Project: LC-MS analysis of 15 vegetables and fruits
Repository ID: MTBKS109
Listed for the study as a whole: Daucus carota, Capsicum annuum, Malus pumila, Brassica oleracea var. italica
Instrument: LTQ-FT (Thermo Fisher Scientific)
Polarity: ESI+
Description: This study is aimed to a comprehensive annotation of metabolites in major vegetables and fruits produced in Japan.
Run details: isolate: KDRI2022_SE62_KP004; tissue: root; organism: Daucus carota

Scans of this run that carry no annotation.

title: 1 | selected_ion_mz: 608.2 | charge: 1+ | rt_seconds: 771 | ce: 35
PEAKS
- 271.0:6%
- 288.8:18%
- 306.7:5%
- 324.8:100%
- 342.9:33%
- 428.0:6%
- 446.0:59%
- 486.7:7%
END

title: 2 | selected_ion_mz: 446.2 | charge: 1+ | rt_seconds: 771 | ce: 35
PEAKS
- 126.9:4%
- 144.9:7%
- 145.8:9%
- 163.0:11%
- 248.1:7%
- 265.9:28%
- 266.9:36%
- 284.0:70%
- 285.0:100%
- 289.9:13%
- 307.2:14%
- 324.7:22%
- 325.9:45%
- 429.0:48%
END

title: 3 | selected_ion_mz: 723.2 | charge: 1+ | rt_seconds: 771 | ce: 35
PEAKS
- 255.0:49%
- 325.0:20%
- 381.0:64%
- 439.0:29%
- 439.8:46%
- 440.9:66%
- 471.0:26%
- 499.1:77%
- 543.3:100%
- 546.2:40%
- 561.3:40%
- 568.3:46%
- 704.2:51%
END

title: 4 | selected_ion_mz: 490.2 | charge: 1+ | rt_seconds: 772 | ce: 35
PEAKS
- 148.0:100%
END

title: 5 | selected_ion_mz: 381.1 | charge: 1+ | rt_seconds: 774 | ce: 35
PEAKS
- 200.9:100%
- 204.0:6%
- 219.0:75%
- 226.0:4%
END

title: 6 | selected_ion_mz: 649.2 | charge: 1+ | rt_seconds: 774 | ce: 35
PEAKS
- 223.0:4%
- 241.0:5%
- 258.5:6%
- 270.9:14%
- 288.9:19%
- 324.4:17%
- 325.0:85%
- 398.4:5%
- 415.1:7%
- 420.5:5%
- 450.5:12%
- 486.8:100%
END

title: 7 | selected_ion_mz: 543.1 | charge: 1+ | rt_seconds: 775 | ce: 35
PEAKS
- 363.1:22%
- 381.1:100%
END

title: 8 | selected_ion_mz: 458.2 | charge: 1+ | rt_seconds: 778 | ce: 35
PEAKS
- 133.9:100%
- 278.0:52%
- 325.2:17%
- 440.6:20%
END

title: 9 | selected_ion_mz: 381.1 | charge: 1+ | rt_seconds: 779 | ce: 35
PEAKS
- 201.0:72%
- 218.9:100%
END

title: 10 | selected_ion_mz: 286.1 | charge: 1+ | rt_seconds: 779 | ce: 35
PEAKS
- 123.9:100%
END

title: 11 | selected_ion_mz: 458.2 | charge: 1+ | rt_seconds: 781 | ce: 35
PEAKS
- 134.1:100%
- 295.8:88%
END

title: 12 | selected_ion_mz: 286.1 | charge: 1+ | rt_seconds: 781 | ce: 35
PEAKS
- 123.8:100%
END

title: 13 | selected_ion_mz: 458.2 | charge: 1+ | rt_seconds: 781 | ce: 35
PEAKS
- 151.0:12%
- 293.9:54%
- 296.1:100%
- 309.3:14%
- 371.1:70%
END

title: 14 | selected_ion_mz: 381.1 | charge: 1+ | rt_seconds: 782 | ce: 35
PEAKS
- 200.8:81%
- 219.0:100%
END

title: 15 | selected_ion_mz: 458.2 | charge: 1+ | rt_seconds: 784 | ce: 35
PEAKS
- 278.0:100%
- 295.9:89%
- 297.4:41%
- 325.0:27%
- 343.1:23%
END

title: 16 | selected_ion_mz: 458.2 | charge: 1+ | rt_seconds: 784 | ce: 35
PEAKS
- 133.9:67%
- 295.8:30%
- 343.3:100%
- 384.4:24%
- 441.0:30%
END

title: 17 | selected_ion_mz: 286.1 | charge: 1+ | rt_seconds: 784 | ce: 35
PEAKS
- 123.9:100%
END

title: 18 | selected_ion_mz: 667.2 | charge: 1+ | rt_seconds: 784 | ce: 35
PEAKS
- 224.1:33%
- 288.9:66%
- 289.7:30%
- 325.0:100%
- 325.9:44%
- 343.7:20%
- 384.4:8%
- 404.3:8%
- 485.6:7%
- 486.5:20%
- 487.5:32%
- 503.8:32%
- 504.8:11%
- 648.0:8%
END

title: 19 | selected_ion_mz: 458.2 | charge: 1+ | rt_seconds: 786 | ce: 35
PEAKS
- 133.9:24%
- 277.7:77%
- 295.8:29%
- 309.1:24%
- 368.2:100%
- 371.3:48%
- 376.3:24%
- 383.3:54%
END

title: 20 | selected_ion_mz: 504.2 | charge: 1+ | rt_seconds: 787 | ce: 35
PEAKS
- 144.1:5%
- 162.0:100%
- 252.9:4%
- 271.1:4%
- 289.0:13%
- 324.9:72%
- 486.3:8%
- 487.0:6%
END

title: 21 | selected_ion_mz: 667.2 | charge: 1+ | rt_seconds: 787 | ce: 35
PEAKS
- 235.0:5%
- 252.9:6%
- 278.1:6%
- 288.2:29%
- 289.0:26%
- 290.0:6%
- 307.0:5%
- 325.1:62%
- 325.9:100%
- 344.1:11%
- 486.9:37%
- 487.8:39%
- 504.1:17%
- 504.9:51%
END

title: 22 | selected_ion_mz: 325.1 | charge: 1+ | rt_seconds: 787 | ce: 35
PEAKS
- 127.9:5%
- 144.9:8%
- 146.0:9%
- 162.8:11%
- 163.8:15%
- 253.8:7%
- 259.7:12%
- 268.2:5%
- 269.2:20%
- 270.1:6%
- 272.1:23%
- 289.9:100%
- 308.1:7%
END

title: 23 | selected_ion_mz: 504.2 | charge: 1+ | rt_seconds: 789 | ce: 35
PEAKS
- 144.0:4%
- 162.0:100%
- 288.3:4%
- 289.0:6%
- 324.9:41%
- 486.6:6%
END

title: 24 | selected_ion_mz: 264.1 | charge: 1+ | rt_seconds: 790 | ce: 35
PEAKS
- 128.1:5%
- 190.0:5%
- 200.0:34%
- 218.1:6%
- 228.0:15%
- 246.0:100%
- 247.2:6%
END

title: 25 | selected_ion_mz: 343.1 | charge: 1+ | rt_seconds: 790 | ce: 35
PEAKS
- 107.1:18%
- 145.3:29%
- 164.1:14%
- 171.2:23%
- 173.0:30%
- 180.0:28%
- 271.7:23%
- 283.5:53%
- 290.0:19%
- 324.8:45%
- 325.7:100%
END

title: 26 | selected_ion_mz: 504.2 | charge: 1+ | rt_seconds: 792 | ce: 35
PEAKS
- 143.9:5%
- 161.9:100%
- 288.7:9%
- 325.0:38%
- 486.7:11%
END

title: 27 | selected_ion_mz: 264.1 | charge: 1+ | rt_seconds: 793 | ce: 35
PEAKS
- 200.1:13%
- 228.0:15%
- 246.0:100%
END

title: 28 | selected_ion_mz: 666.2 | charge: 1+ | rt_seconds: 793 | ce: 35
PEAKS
- 252.9:7%
- 258.9:6%
- 271.1:4%
- 289.0:34%
- 324.3:57%
- 325.0:100%
- 342.9:14%
- 486.1:9%
- 486.8:12%
- 503.9:31%
- 648.2:7%
END

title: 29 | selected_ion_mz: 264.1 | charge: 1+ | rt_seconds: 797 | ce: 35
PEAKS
- 200.1:6%
- 228.0:20%
- 246.0:100%
END

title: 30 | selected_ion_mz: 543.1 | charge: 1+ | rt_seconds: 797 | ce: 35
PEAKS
- 363.0:32%
- 381.1:100%
END
